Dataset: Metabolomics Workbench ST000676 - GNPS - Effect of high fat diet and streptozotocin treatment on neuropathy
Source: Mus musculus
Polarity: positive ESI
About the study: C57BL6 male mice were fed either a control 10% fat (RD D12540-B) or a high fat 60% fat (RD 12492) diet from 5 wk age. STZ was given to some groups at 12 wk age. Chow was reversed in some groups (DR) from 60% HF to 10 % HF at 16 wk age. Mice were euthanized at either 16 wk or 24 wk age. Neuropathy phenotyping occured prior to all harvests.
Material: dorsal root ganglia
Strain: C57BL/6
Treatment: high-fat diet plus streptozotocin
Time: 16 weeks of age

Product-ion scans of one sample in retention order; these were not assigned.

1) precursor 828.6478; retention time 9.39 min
ProductMz  INTENSITY %
811.6214  11
810.6795  100
793.7336  11
770.6100  10
769.4919  9
768.6113  11
768.5333  6
768.5101  10
768.4847  7
741.4772  26
687.6307  8
687.6116  9
666.6435  8
648.6292  39
645.4936  6
630.6188  24
618.6020  5
550.6066  5
509.4635  5
459.2180  6
264.2684  15
184.0750  11

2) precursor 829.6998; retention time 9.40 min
ProductMz  INTENSITY %
829.7026  100
812.6680  1
812.6254  4
811.6768  19
794.7654  1
794.7376  2
769.5522  1
769.5280  2
769.4906  1
742.4644  1
728.6094  1
688.6420  3
649.6225  6
648.6346  2
646.4949  1
631.6234  4
630.6072  1
619.6190  2
510.4550  2
264.2675  1
184.0717  6
59.0643  2

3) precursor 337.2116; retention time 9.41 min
ProductMz  INTENSITY %
337.2123  67
279.0921  8
59.0627  100

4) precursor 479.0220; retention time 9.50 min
ProductMz  INTENSITY %
256.3098  4
89.1180  16
88.1130  100

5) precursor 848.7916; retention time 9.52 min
ProductMz  INTENSITY %
848.7928  100
846.1076  1
761.5818  2
747.7333  1
747.6993  1
723.3444  1
663.6154  11
662.6146  2
661.6097  1
577.5474  1
481.5448  1
480.5502  2
184.0731  1

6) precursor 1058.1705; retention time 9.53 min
ProductMz  INTENSITY %
1058.1603  39
482.5590  5
481.5520  13
480.5472  100

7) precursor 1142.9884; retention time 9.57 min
ProductMz  INTENSITY %
1142.9937  67
480.5488  100

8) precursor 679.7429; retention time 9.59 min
ProductMz  INTENSITY %
679.7402  23
592.6361  100
88.1135  11

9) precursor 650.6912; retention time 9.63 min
ProductMz  INTENSITY %
650.6891  99
592.6364  100
59.0639  14

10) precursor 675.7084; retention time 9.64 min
ProductMz  INTENSITY %
640.6241  100
592.6345  4
360.3523  12

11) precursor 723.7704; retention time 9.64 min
ProductMz  INTENSITY %
723.7698  100
707.6597  3
706.4987  2
689.6464  21
663.4597  30
636.7130  4
636.6821  7
625.5035  4
608.5664  9
607.3994  11
551.3403  4
551.3122  3
495.2682  10
468.4637  3
454.5254  3
425.3911  9
339.2897  11
132.1385  79

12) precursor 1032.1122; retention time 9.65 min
ProductMz  INTENSITY %
1032.1056  43
1020.8508  9
1014.8752  8
936.5542  4
592.6392  100
578.6221  12
578.5991  12
577.6099  27
576.6085  13
482.5547  14
481.5489  16
480.5460  19
455.5089  4
455.4895  7
454.4971  10
454.4757  6
440.5175  3
440.4821  64
184.0718  8

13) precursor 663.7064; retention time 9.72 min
ProductMz  INTENSITY %
617.6763  6
607.3870  100
605.6349  6
604.6301  4
576.6085  86
551.3279  80
495.2647  79
439.2041  23
383.1539  3
383.1356  5
327.0776  5
88.1139  7

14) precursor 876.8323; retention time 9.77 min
ProductMz  INTENSITY %
876.8223  100
691.6483  97
690.6421  15
689.6451  9
494.5660  4

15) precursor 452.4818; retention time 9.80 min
ProductMz  INTENSITY %
452.4876  100
328.3568  67
310.3475  3
300.3264  3
298.3092  26

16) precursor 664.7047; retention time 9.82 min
ProductMz  INTENSITY %
664.7051  100
647.6911  2
647.6614  5
646.6338  2
646.5914  3
629.6618  4
629.5397  3
608.3937  20
607.3858  2
606.6534  54
552.3314  17
551.3340  4
549.4900  2
496.2680  14
495.2663  5
440.2060  4
439.2006  3
284.2947  7
59.0624  3

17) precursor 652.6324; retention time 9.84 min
ProductMz  INTENSITY %
635.6252  10
635.5037  6
634.6154  64
616.6105  12
616.5896  10
606.6859  10
605.6411  100
604.6819  6
604.6364  5
603.7261  8
592.6364  6
577.6520  7
355.3783  31
354.3729  21
339.3767  6
338.3809  16
327.3427  5
299.3241  7
298.3113  22
283.3114  8
282.3179  13
264.2681  23

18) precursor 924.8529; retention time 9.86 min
ProductMz  INTENSITY %
924.8512  100
907.7367  10
848.7891  68
823.6875  3
779.7155  2
739.6641  3
670.4853  2
596.4688  3
534.5932  2
533.5911  6

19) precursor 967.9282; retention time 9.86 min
ProductMz  INTENSITY %
967.9174  100
880.8156  1
880.7836  3
848.7960  37
792.7248  2
747.7017  2

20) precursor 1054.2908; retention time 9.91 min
ProductMz  INTENSITY %
1054.2867  100
1037.2635  3
1035.9004  2
1030.8872  1
654.6202  1
635.6118  1
577.1268  3
510.6027  1
510.5823  2
509.5838  8
508.5825  19
503.1067  5
429.0840  7
415.0520  2
355.0721  11
341.0110  2
295.1032  1
281.0498  4
266.9978  1
221.0851  3
207.0383  1

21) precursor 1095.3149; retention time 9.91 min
ProductMz  INTENSITY %
1095.3083  100
1078.9498  14
1078.9016  11
1077.9695  8
1077.9323  31
1076.9872  3
1076.9214  36
1076.8761  8
1070.9324  27
1070.8818  57
1070.8446  8
1060.9453  35
1060.8623  22
850.6847  7
849.6877  7
668.6617  21
667.6627  3
667.6412  9
650.6308  19
649.6305  20
428.3120  3
427.2983  3

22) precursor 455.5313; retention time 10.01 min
ProductMz  INTENSITY %
301.3293  100
300.3258  61
283.3167  3

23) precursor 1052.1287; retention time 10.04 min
ProductMz  INTENSITY %
1052.1249  40
1033.9169  100
633.6375  10
632.6290  5
615.6219  4
508.5801  35
264.2672  5

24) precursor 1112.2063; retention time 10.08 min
ProductMz  INTENSITY %
1112.2112  32
1094.9445  48
1076.9370  44
1035.9117  3
668.6610  10
650.6266  4
534.5932  13
508.5792  100
427.3098  3

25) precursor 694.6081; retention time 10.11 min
ProductMz  INTENSITY %
694.6052  88
677.5776  13
636.6838  5
579.5306  100
485.3946  4
457.3719  8
417.3369  6

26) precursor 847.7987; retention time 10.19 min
ProductMz  INTENSITY %
845.0421  4
830.7271  27
812.7146  6
604.5338  5
602.5197  35
601.5158  13
578.5178  10
577.5175  5
576.5038  90
575.5012  46
574.4885  100
573.4851  51
552.5049  14
551.5015  8
550.4887  75
549.4852  44
548.4744  40
547.4699  22
263.2365  3

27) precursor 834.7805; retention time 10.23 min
ProductMz  INTENSITY %
817.7257  6
603.5284  3
589.5173  24
577.5205  9
575.5037  93
563.5021  63
561.4877  100
549.4866  39
547.4701  15
537.4887  67
535.4709  48

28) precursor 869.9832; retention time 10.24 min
ProductMz  INTENSITY %
852.7072  13
792.7267  38
729.7141  25
685.6032  12
598.4938  100
591.7090  11
591.6572  99
573.4853  65
522.5884  31
184.0788  6
184.0693  12

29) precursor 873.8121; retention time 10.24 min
ProductMz  INTENSITY %
870.9760  5
856.7437  76
838.7313  11
604.5359  5
602.5194  43
601.5168  20
600.5042  88
599.5018  51
578.5204  35
577.5162  20
576.5034  100
575.5007  70
574.4890  59
573.4859  34
263.2375  5
261.2204  4

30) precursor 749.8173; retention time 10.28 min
ProductMz  INTENSITY %
749.8105  100
732.7721  5
714.7572  5
662.7166  44
648.7496  4
648.6981  74
630.5479  3
536.6265  3
340.3546  7
284.2881  2
102.1292  15

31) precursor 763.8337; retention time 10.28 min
ProductMz  INTENSITY %
746.7859  8
728.7321  8
705.7615  18
676.7252  100
662.7390  9
662.7122  22
662.6870  8
578.5287  4
537.6094  8
185.0741  4
184.0734  26
116.1444  13
102.1294  4

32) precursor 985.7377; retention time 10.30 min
ProductMz  INTENSITY %
985.7232  85
927.7457  29
903.7405  100
827.7014  13

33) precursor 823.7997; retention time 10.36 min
ProductMz  INTENSITY %
578.5184  38
577.5170  17
552.5043  38
551.5020  19
550.4899  100
549.4855  48
524.4736  29
523.4670  17

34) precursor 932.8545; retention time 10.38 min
ProductMz  INTENSITY %
932.8500  100
601.5201  1
575.5082  1
537.6160  2
536.6103  2
536.5931  1
197.0763  1
102.1287  18
102.0931  1
74.1003  1
60.0838  1

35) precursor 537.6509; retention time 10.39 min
ProductMz  INTENSITY %
535.9032  100
285.3337  43
284.3307  31

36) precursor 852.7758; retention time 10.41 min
ProductMz  INTENSITY %
852.7751  100
817.6777  5
607.5495  2
606.5557  2
581.5366  1
580.5265  3
579.5193  13
579.4930  1
578.5090  18
577.5122  15
576.5129  3
576.4861  4
555.5088  2
554.5212  12
553.5430  2
553.5120  5
552.5053  4
552.4676  2
551.4840  4
548.3515  2
537.6099  3
536.6110  7

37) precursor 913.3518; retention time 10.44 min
ProductMz  INTENSITY %
613.8907  15
612.8856  34
611.8792  56
610.8730  87
609.8667  100
608.8594  85
607.8568  11

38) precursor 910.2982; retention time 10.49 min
ProductMz  INTENSITY %
910.2973  100
893.6174  1
631.6014  1
626.5090  1
613.9233  1
613.8930  1
612.8893  3
612.8589  1
611.8707  6
610.8981  2
610.8700  4
610.8538  2
609.8965  1
609.8582  7
609.8192  1
608.8887  2
608.8566  12
607.8534  14
606.8918  1
606.8515  17
605.8576  5
605.8372  11

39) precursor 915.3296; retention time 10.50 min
ProductMz  INTENSITY %
915.3323  100
617.5521  2
616.5367  1
615.5319  3
613.8862  9
612.8831  23
611.8771  34
610.8719  33
609.8641  3
602.5165  1
601.5206  2

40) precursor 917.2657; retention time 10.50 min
ProductMz  INTENSITY %
614.8881  6
613.8901  60
612.8834  100
611.8772  10

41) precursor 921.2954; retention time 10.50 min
ProductMz  INTENSITY %
921.2967  100
904.3440  1
616.8959  10
615.8955  9
614.8989  6
613.8893  2
612.9007  1
612.8828  1
611.8744  1

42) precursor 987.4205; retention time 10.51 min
ProductMz  INTENSITY %
987.4225  100
929.8092  2
929.7546  3
905.7520  47
88.1136  9

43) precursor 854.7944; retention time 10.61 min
ProductMz  INTENSITY %
854.7969  100
852.0702  1
837.6987  2
837.5210  1
581.5330  17
580.5646  3
580.5305  29
579.5224  18
578.5394  3
578.5256  7
577.5206  3
576.6669  1
576.6343  2
555.5151  4
555.4945  1
554.5643  1
554.5106  9
553.5079  11
552.5209  3
552.4923  2
551.5023  4
309.2440  1

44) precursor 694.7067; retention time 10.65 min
ProductMz  INTENSITY %
694.7039  100
692.4995  1
676.6969  13
634.6707  1
634.6410  4
616.6347  2
606.6583  2
579.5267  39
564.6357  2
379.3904  8
338.3765  3
337.3495  6
323.3275  5
319.3402  3
282.3121  3
281.2852  3
263.2720  2

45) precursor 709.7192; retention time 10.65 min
ProductMz  INTENSITY %
649.7275  4
611.5486  6
411.4347  5
366.4265  4
357.3938  4
356.3855  11
340.4016  5
338.3824  100
312.3517  5
310.3438  85
300.3203  4
282.3144  10

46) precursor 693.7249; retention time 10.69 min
ProductMz  INTENSITY %
693.7318  100
676.7254  6
676.5125  5
676.5014  3
675.7383  6
675.6832  3
661.6846  13
649.7339  6
647.7272  17
578.5543  3
578.5260  47
564.6429  55
415.2719  19
414.2686  25
413.2679  12
396.4195  4
372.3705  5
370.3646  20
369.3616  5
369.3425  6
338.3795  8
302.1423  9

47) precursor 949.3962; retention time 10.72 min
ProductMz  INTENSITY %
949.3994  100
933.8129  3
933.7924  2
881.7798  2
881.7556  2
646.9553  3
645.9842  3
645.9395  16
644.9438  38
643.9272  5
613.8882  12
612.8875  14
612.8582  2
611.8795  2

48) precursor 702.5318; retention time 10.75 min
ProductMz  INTENSITY %
702.5391  100
685.7245  1
620.5125  1
604.5216  2
565.6713  2
565.6405  6
564.6505  2
564.6299  2
561.5385  3
561.5004  3
534.5533  1
392.2987  3
390.2801  10
390.2607  2
364.2643  13
339.2882  28
313.2728  18
311.2590  5
292.2978  1
266.2810  2
265.2661  2

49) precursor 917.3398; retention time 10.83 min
ProductMz  INTENSITY %
917.3413  100
904.8404  1
617.5812  1
617.5482  3
614.8871  1
613.8875  27
612.8850  43
611.8740  4
605.5468  7
604.5286  2
603.5339  9
601.5176  2
594.6544  1

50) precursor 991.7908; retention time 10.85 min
ProductMz  INTENSITY %
991.7978  78
931.7748  5
909.7805  100
871.7799  4

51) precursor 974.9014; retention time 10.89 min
ProductMz  INTENSITY %
974.9046  100
873.7765  54
872.7777  15
580.5317  4
579.5322  4
357.3911  2
88.1135  7

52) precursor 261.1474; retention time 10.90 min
ProductMz  INTENSITY %
200.9594  13
200.0620  39
159.0043  23
140.0066  32
99.9796  27
98.9734  100
54.9881  14

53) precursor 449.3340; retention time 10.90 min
ProductMz  INTENSITY %
449.3383  100
59.0631  55

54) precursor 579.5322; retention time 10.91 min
ProductMz  INTENSITY %
579.5332  100
301.1411  64

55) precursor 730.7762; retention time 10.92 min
ProductMz  INTENSITY %
730.7746  74
712.5607  4
392.2896  57
339.2886  100
294.3124  3

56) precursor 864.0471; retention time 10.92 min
ProductMz  INTENSITY %
846.8003  26
618.5871  4
604.5292  5
603.5179  5
592.5749  6
591.5668  3
590.5553  96
589.5514  40
578.5176  19
577.5142  12
566.5600  6
565.5601  5
564.5396  100
563.5389  49

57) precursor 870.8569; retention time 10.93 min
ProductMz  INTENSITY %
685.6244  8
685.5881  4
592.6736  24
592.6502  6
591.6613  23
590.6489  7
583.5495  51
582.5396  100
581.5399  64
580.5364  23
579.5226  6
573.4835  6
184.0735  10

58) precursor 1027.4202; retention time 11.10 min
ProductMz  INTENSITY %
1027.4301  89
760.0151  18
759.0276  3
635.9454  12
634.9331  100
633.9268  8
633.9088  5
616.9245  4
592.6751  8

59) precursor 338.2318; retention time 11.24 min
ProductMz  INTENSITY %
321.3247  12
321.3042  26
321.2489  24
303.1732  9
279.1619  15
278.9702  7
278.9342  7
256.2610  9
254.2525  6
233.9760  5
205.0940  5
149.0244  20
114.0949  3
112.9647  4
109.1039  4
101.0572  5
88.1127  15
82.9446  5
60.0822  37
60.0653  10
60.0586  6
59.0629  100

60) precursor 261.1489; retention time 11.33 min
ProductMz  INTENSITY %
244.1802  13
244.1548  21
242.9749  22
242.9267  15
226.1841  14
201.1340  15
201.0679  92
200.9709  12
200.9404  15
200.0649  12
200.0495  12
177.0847  11
177.0678  11
159.9963  28
159.9066  10
159.0387  27
142.0348  19
141.0067  48
139.9994  11
99.9773  47
98.9747  100
97.9925  19

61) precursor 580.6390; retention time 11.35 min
ProductMz  INTENSITY %
580.6399  100
492.5511  4
426.4664  34
384.4205  21
338.3780  4
302.1437  64
301.1400  65
300.3257  4
282.3177  3
254.2832  2

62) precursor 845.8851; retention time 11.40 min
ProductMz  INTENSITY %
845.8969  100
843.2117  2
843.1537  1
827.8895  1
810.6562  1
787.8462  12
787.8096  1
786.8148  1
785.6764  1
660.6008  11
659.5831  1
600.5087  1
548.5753  10
492.5209  2
185.0789  2
184.0725  8

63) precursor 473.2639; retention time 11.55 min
ProductMz  INTENSITY %
473.2614  100
456.3315  4
455.2936  2
438.9343  4
417.2497  3
415.0080  2
414.2650  6
413.2661  38
378.9079  2
361.1955  5
357.1681  2
354.1616  1
353.2020  2
309.0078  2
308.9979  2
305.1306  4
301.1412  4
249.0697  4
88.1109  2
59.0635  12
